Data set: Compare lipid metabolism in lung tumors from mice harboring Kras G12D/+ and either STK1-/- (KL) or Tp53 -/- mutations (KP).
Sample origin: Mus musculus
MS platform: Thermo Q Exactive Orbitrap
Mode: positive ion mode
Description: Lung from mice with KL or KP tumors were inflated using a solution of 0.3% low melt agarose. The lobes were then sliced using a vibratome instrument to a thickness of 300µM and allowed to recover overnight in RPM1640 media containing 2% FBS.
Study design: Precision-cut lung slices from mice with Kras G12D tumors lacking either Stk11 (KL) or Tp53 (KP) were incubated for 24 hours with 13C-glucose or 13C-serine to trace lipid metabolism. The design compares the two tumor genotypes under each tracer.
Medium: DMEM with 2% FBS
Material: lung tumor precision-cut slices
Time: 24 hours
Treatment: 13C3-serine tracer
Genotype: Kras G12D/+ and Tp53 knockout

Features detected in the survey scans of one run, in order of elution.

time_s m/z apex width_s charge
623 750.564 1.8e6 5 1
623 783.563 1.3e6 6 1
623 585.240 7.7e5 5 1
624 783.495 3.8e6 5 1
624 841.498 3.2e6 5 1
624 850.542 1.5e6 9 1
624 992.739 1.1e6 7 1
624 1171.730 7.5e5 5 1
625 547.519 1.6e6 5 1
625 778.508 1.2e6 5 1
626 753.506 2.8e6 6 1
626 771.517 1.4e6 5 1
626 793.499 1.4e6 5 1
626 788.543 1.1e6 10 1
626 735.495 1.5e6 5 1
627 540.503 7.0e6 5 1
627 934.639 2.0e6 5 1
627 729.543 1.6e6 5 1
627 798.564 1.3e6 21 1
627 734.499 8.2e5 5 -
627 621.487 1.5e6 13 1
627 810.528 1.2e6 6 1
628 745.501 4.7e6 7 1
628 673.527 3.2e6 6 1
628 767.483 2.7e6 6 -
628 874.543 5.1e6 6 1
628 857.517 4.8e6 5 1
628 725.512 1.7e6 12 1
628 879.499 1.4e6 6 1
628 931.533 6.6e5 5 1
629 948.559 1.0e6 5 1
629 862.559 7.5e5 14 -
630 748.548 2.9e6 8 1
630 851.521 1.8e6 6 1
630 768.486 1.2e6 6 -
630 887.563 1.0e6 6 -
630 814.543 8.2e5 6 1
630 891.515 7.6e5 5 1
631 924.559 2.8e6 5 1
631 907.533 1.8e6 5 1
